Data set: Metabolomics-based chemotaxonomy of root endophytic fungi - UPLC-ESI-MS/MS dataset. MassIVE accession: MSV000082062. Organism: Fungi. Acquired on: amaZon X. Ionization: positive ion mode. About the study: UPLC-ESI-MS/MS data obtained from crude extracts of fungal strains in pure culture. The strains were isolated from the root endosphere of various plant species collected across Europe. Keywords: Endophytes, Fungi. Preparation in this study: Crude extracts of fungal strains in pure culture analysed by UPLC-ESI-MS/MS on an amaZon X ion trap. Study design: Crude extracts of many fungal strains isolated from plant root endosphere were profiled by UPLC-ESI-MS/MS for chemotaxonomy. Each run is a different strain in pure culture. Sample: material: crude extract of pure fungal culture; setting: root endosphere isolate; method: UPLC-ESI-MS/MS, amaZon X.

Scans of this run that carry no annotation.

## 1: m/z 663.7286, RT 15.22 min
large: 607.286 551.280 608.284 552.280. medium: 495.216 496.264 609.280 553.266. small: 607.623.

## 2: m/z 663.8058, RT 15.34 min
large: 607.300 551.259 608.274 552.286 495.234. medium: 496.234 553.322. small: 609.331 608.772 609.109.

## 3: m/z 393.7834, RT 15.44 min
large: 268.148 269.135 267.179. medium: 335.251 375.247 251.141 211.122 309.180 291.166 171.069 199.217 283.159 297.208 253.148 227.170. small: 323.203 270.190 225.098 249.130 377.308 183.179 265.196.

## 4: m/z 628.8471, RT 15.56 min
large: 621.199 621.510 573.276 574.377 373.187 389.115. medium: 487.272 516.260 612.255 342.296 479.337 431.272 317.334 621.816 456.709 564.291 289.085 351.179 505.289 371.046 583.898 438.274.

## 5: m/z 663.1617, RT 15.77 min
large: 607.309 551.306 608.319 552.258. medium: 655.573 495.155 533.213. small: 380.197 431.161 467.815 561.303 495.332 496.271 488.178 661.314 538.813 390.930 551.878 632.335 488.834 655.075 389.281.

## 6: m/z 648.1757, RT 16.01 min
large: 524.179 629.486 527.402 589.710 529.335 629.930 609.294 338.334 645.647 329.067 640.717 391.241 641.014 582.255 496.772 475.961 429.228 487.333 232.251 496.209 493.366 517.803.

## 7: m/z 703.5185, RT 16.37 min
large: 569.324 701.401 419.134 570.315 701.733. medium: 420.170 263.076 697.636 698.084 621.366 697.141 232.834 571.331 696.710 676.354 658.116 290.710. small: 685.431 686.464 285.046 679.285 700.662.

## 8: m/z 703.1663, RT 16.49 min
large: 701.449. small: 700.797.

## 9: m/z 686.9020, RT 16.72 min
large: 679.271 684.599 554.228 622.519 685.357 389.198 677.233 580.803 495.709 445.221 379.164 408.179 685.090 331.116 631.397 447.292 487.180 563.216 467.232 496.451.

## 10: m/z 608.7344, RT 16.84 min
large: 606.508 604.772 551.181 502.116 517.772 605.248 603.366 366.240 525.683 581.272 589.500 325.147 380.272 591.428 301.022 590.456. medium: 355.147 354.365 511.241 328.396 606.196 585.584.

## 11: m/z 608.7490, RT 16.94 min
large: 355.023 590.487 522.022 519.303 373.194 560.877 589.280 551.803 421.678 549.386 547.775 464.898 556.272 449.085 591.374 541.303 491.341 477.209 491.085 551.115 478.991 507.897.

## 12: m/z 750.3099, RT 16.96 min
large: 619.455 504.323 738.341 437.773 661.308 670.803 727.366 711.084 446.710 583.366 303.144 678.413 611.661 619.839 724.553 695.485 744.741 512.179 706.304 561.805 233.022 350.116.

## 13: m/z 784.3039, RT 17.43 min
large: 779.086 732.715 766.409 754.809 781.396 776.144 402.224 761.991 583.248 583.798 459.240 633.840 425.335 724.586 561.369 293.033 554.271 492.209 678.392 779.445 591.355 781.121.

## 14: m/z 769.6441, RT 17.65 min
large: 678.335 515.229 701.741 764.046 722.391 751.687 752.208 727.776 666.266 380.210 487.772 748.714 766.147 728.399 603.286 331.745 347.207 518.287 542.647 595.618 747.410 761.301.

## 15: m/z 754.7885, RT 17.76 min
large: 711.318 712.354. medium: 754.780 710.322 713.301. small: 737.372 749.437 714.366 511.261 750.370 743.277 447.165 711.979.

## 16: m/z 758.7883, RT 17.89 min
large: 755.457 754.880 755.789. medium: 756.089 756.348. small: 754.439 753.093 754.128 740.472 756.805 594.616.

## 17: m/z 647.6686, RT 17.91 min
large: 441.235 591.314 385.207 442.225. medium: 592.293 347.164 329.151 386.157 291.086 235.089 535.390 423.164 272.990. small: 628.506 348.097 593.319 311.106 625.468 367.153 330.182 349.141 443.205.

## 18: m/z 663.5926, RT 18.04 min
large: 607.312 551.257 608.244 552.245. medium: 495.241 496.236. small: 647.380 607.759 648.465 604.772 553.245 609.180.

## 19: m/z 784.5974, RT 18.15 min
large: 781.581 764.367 777.078 685.425 502.387 529.304 766.138 725.286 501.266 722.805 738.305 761.293 712.497 738.739 723.416 736.129 724.441 775.160 762.234 742.408 751.261 527.755.

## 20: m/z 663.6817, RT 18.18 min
large: 607.321 551.289 608.284 552.259. medium: 647.297 495.246 648.340. small: 553.180 609.276 496.251 649.415 617.598.

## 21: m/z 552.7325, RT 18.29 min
large: 361.909 491.518. medium: 362.893 523.445 359.861 490.983 492.532 473.496 523.726 524.098 495.303 491.946 492.154 491.745 473.143 490.375 474.966 522.951 492.992 476.011 474.166 472.406.

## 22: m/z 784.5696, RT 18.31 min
large: 685.391 684.578 738.864 683.570 766.323 736.307 732.218 729.801 753.937 599.391 571.118 684.222 760.058 759.774 731.147 686.586 750.974 711.876. medium: 659.553 720.412 724.435 738.432.

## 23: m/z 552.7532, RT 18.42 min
large: 361.870 523.540. medium: 493.205 362.892 490.418 359.940 491.714 492.471 492.777 490.853 491.238 523.895 489.713 494.022 473.977 455.252 476.327 496.696 473.151 522.630 492.018 496.022.

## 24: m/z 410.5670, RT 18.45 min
large: 283.141 190.049 289.095 162.096 284.170. medium: 134.112 290.000 382.934 191.065. small: 318.756 388.262 393.229 383.465 369.188 379.303 163.087 244.928 370.350 311.922 288.051 383.927 382.664.

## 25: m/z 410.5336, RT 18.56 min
large: 283.155 190.065 289.039 162.104 284.145. medium: 383.008 134.129 191.085 385.038 290.056. small: 318.684 388.684 287.085 393.171 383.346 390.313 381.125 391.246 390.965 387.365 384.193 336.175.

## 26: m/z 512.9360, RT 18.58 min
large: 492.724 493.715 486.406 484.711 490.933 491.976 485.954 455.066 495.226 504.126 486.907 487.231 472.813 485.256 493.406 492.250 505.111 490.287 508.539 496.163 494.025 386.016.

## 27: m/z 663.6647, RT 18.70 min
large: 607.267 551.279 608.274 552.247 647.341. medium: 607.460 495.238 496.234 648.330 609.306. small: 617.474 553.268 649.385 564.771 640.702 640.282 639.586 604.523 654.362 617.805.

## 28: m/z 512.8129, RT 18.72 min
large: 490.803 491.285 495.022 485.753 494.099 510.758 474.306 505.662 484.704 505.200 487.000 491.707 485.357 492.930 486.351 494.718 490.377 492.059 466.812 489.983 504.698 486.152.

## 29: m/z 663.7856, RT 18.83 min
large: 607.315 551.276 608.283 552.284. medium: 647.364 495.242 648.367. small: 496.247 553.346 607.833 609.268 616.420 564.838 617.542 632.549 617.772.

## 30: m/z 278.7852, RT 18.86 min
large: 276.830 275.961 219.026 257.952 233.004 220.096. medium: 233.928 214.988 249.966 221.026 201.011 236.897 221.953 260.001 170.991 263.803 274.143 259.792 258.998 177.053 259.176 264.141.
